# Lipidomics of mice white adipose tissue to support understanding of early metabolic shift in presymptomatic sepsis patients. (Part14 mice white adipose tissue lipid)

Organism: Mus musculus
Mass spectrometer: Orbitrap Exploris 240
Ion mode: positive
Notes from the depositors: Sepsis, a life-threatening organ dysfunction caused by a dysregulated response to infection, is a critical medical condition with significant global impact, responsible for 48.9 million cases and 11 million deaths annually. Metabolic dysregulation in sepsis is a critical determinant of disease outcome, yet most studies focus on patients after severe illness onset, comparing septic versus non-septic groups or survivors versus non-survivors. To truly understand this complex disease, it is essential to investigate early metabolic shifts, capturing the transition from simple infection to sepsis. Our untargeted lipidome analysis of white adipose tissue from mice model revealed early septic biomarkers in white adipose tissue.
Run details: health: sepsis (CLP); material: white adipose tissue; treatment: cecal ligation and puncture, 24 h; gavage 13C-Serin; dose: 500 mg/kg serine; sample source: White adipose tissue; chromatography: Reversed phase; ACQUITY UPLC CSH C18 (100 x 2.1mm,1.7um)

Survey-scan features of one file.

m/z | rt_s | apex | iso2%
673.481 | 810 | 8.8e5 | -
545.492 | 810 | 8.3e5 | -
967.210 | 810 | 6.9e5 | -
582.510 | 811 | 5.6e6 | -
676.588 | 811 | 5.4e6 | -
655.470 | 811 | 5.0e6 | 17
203.179 | 811 | 1.7e6 | -
495.477 | 811 | 1.3e6 | -
741.543 | 811 | 1.0e6 | -
568.530 | 811 | 1.0e6 | -
624.591 | 811 | 8.1e5 | -
379.284 | 811 | 3.2e6 | -
617.514 | 811 | 2.7e6 | -
325.237 | 811 | 2.4e6 | -
313.274 | 811 | 1.8e6 | -
807.681 | 811 | 1.1e6 | -
734.588 | 811 | 8.7e5 | -
788.677 | 812 | 2.8e6 | 29
401.269 | 812 | 2.3e6 | -
812.699 | 812 | 1.9e6 | -
203.086 | 812 | 1.8e6 | -
696.557 | 812 | 1.4e6 | -
238.253 | 812 | 1.3e6 | -
824.654 | 812 | 1.1e6 | -
1326.047 | 812 | 9.3e5 | 57
782.606 | 812 | 9.1e5 | -
652.623 | 812 | 8.0e5 | -
745.609 | 813 | 3.9e6 | -
610.577 | 813 | 3.4e6 | -
361.274 | 813 | 2.8e6 | -
596.598 | 813 | 2.5e6 | -
785.650 | 813 | 2.2e6 | -
592.566 | 813 | 2.0e6 | -
817.652 | 813 | 2.0e6 | -
809.697 | 813 | 2.0e6 | 25
449.362 | 813 | 1.9e6 | -
240.269 | 813 | 1.9e6 | -
601.519 | 813 | 1.3e6 | -
203.081 | 813 | 1.1e6 | -
1194.222 | 813 | 1.1e6 | -
816.707 | 813 | 9.4e5 | -
800.651 | 813 | 9.3e5 | -
1198.219 | 813 | 8.3e5 | -
998.289 | 813 | 8.3e5 | 98
980.333 | 813 | 7.8e5 | -
351.253 | 813 | 7.4e5 | -
1420.088 | 813 | 7.4e5 | -
632.560 | 813 | 6.4e5 | -
523.509 | 813 | 6.0e6 | -
540.535 | 813 | 3.7e6 | -
618.582 | 813 | 3.4e6 | 20
736.605 | 813 | 3.0e6 | 23
548.504 | 813 | 2.0e6 | -
1196.220 | 813 | 1.1e6 | -
381.301 | 813 | 1.1e6 | -
656.560 | 813 | 1.0e6 | -
801.685 | 813 | 7.8e5 | -
818.193 | 813 | 7.2e5 | -
683.522 | 814 | 4.5e6 | 10
515.445 | 814 | 1.1e6 | -
743.558 | 815 | 2.9e6 | -
1008.347 | 815 | 1.9e6 | -
996.347 | 815 | 1.7e6 | -
1007.343 | 815 | 1.3e6 | -
257.211 | 815 | 1.3e6 | -
630.547 | 815 | 9.9e5 | -
936.768 | 815 | 7.3e5 | -
584.525 | 815 | 6.0e6 | -
644.562 | 815 | 4.6e6 | -
1135.254 | 815 | 3.6e6 | 67
1134.253 | 815 | 3.1e6 | -
589.481 | 815 | 2.6e6 | -
1022.380 | 815 | 2.1e6 | 70
665.512 | 815 | 2.0e6 | -
760.583 | 815 | 2.0e6 | -
994.347 | 815 | 1.9e6 | -
752.556 | 815 | 1.8e6 | -
387.289 | 815 | 1.1e6 | -
300.145 | 815 | 8.0e5 | -
643.527 | 815 | 6.9e5 | -
1222.340 | 815 | 6.5e5 | -
567.498 | 816 | 2.2e6 | -
669.507 | 816 | 1.6e6 | -
701.568 | 816 | 1.5e6 | -
1038.320 | 816 | 1.2e6 | -
892.297 | 816 | 9.2e5 | -
916.679 | 816 | 8.6e5 | -
605.455 | 816 | 7.4e5 | -
507.477 | 816 | 7.0e5 | -
311.258 | 816 | 6.7e5 | -
355.321 | 817 | 4.7e6 | -
696.614 | 817 | 3.2e6 | -
491.446 | 817 | 3.0e6 | -
525.524 | 817 | 2.6e6 | -
631.470 | 817 | 1.5e6 | -
355.285 | 817 | 9.9e5 | -
593.514 | 817 | 9.4e5 | -
1173.339 | 817 | 8.7e5 | -
339.289 | 817 | 8.1e5 | -
570.509 | 817 | 7.6e5 | -
668.611 | 817 | 6.9e5 | -
268.979 | 817 | 6.8e5 | -
1373.359 | 817 | 6.6e5 | -
1188.364 | 817 | 6.0e6 | 95
780.591 | 817 | 4.0e6 | -
507.513 | 817 | 3.9e6 | -
1187.352 | 817 | 3.5e6 | -
1167.255 | 817 | 3.2e6 | -
749.512 | 817 | 2.9e6 | -
890.663 | 817 | 2.4e6 | -
652.587 | 817 | 2.3e6 | -
1148.158 | 817 | 2.2e6 | -
1148.494 | 817 | 2.1e6 | -
1147.496 | 817 | 1.6e6 | -
1113.291 | 817 | 1.2e6 | -
688.586 | 817 | 1.1e6 | -
1148.460 | 817 | 1.1e6 | -
359.029 | 817 | 9.8e5 | -
355.070 | 817 | 9.7e5 | -
770.630 | 818 | 1.8e6 | -
824.615 | 818 | 1.2e6 | -
299.062 | 818 | 1.0e6 | -
722.534 | 818 | 9.8e5 | -
1111.290 | 818 | 9.4e5 | -
851.641 | 818 | 8.7e5 | -
547.507 | 818 | 7.4e5 | -
750.559 | 818 | 7.3e5 | -
1250.282 | 818 | 7.0e5 | -
684.590 | 819 | 6.0e6 | 12
762.662 | 819 | 4.2e6 | -
741.542 | 819 | 3.2e6 | -
828.692 | 819 | 2.4e6 | -
735.696 | 819 | 2.0e6 | -
707.619 | 819 | 1.3e6 | -
676.623 | 819 | 1.2e6 | -
1398.161 | 819 | 1.1e6 | -
700.561 | 819 | 1.1e6 | -
477.394 | 819 | 1.1e6 | -
812.612 | 819 | 8.7e5 | -
850.672 | 819 | 8.4e5 | -
698.571 | 819 | 7.3e5 | -
223.064 | 819 | 7.0e5 | -
924.270 | 819 | 3.4e6 | -
926.268 | 819 | 3.3e6 | -
925.271 | 819 | 3.2e6 | -
809.651 | 819 | 2.9e6 | -
582.583 | 819 | 1.4e6 | -
493.462 | 820 | 4.3e6 | -
743.557 | 820 | 2.8e6 | -
721.538 | 820 | 2.4e6 | -
651.496 | 820 | 2.2e6 | -
625.517 | 820 | 2.2e6 | -
814.284 | 820 | 2.0e6 | 59
545.490 | 820 | 1.6e6 | -
403.284 | 820 | 1.5e6 | -
489.431 | 820 | 7.8e5 | -
657.485 | 821 | 5.7e6 | 19
551.504 | 821 | 4.3e6 | 11
764.677 | 821 | 3.3e6 | -
591.496 | 821 | 3.2e6 | -
568.566 | 821 | 2.0e6 | -
1190.311 | 821 | 1.2e6 | -
682.572 | 821 | 1.2e6 | -
566.550 | 821 | 1.0e6 | -
614.535 | 821 | 8.4e5 | -
723.539 | 821 | 7.4e5 | -
586.542 | 821 | 6.2e6 | 11
646.577 | 821 | 4.4e6 | 17
619.530 | 821 | 4.3e6 | -
379.284 | 821 | 3.3e6 | -
313.274 | 821 | 1.1e6 | -
682.634 | 821 | 1.0e6 | -
1260.035 | 821 | 9.9e5 | -
1304.064 | 821 | 9.6e5 | -
684.240 | 821 | 8.9e5 | -
1194.312 | 821 | 6.8e5 | -
629.551 | 822 | 2.7e6 | -
1320.058 | 822 | 2.3e6 | -
1354.076 | 822 | 2.1e6 | 36
411.347 | 822 | 2.1e6 | -
596.526 | 822 | 2.0e6 | -
1290.047 | 822 | 1.9e6 | 37
742.282 | 822 | 1.3e6 | -
826.672 | 822 | 1.3e6 | -
677.587 | 822 | 1.2e6 | -
482.465 | 822 | 1.2e6 | -
1132.274 | 822 | 1.0e6 | -
203.081 | 822 | 9.9e5 | -
798.660 | 822 | 8.2e5 | -
893.746 | 822 | 7.2e5 | -
632.562 | 822 | 7.0e5 | -
1384.087 | 823 | 5.0e6 | 41
757.620 | 823 | 3.2e6 | -
771.624 | 823 | 2.2e6 | -
475.378 | 823 | 1.4e6 | -
707.590 | 823 | 1.3e6 | -
1387.195 | 823 | 1.2e6 | 92
872.636 | 823 | 1.2e6 | -
1444.257 | 823 | 9.0e5 | -
1386.194 | 823 | 8.2e5 | -
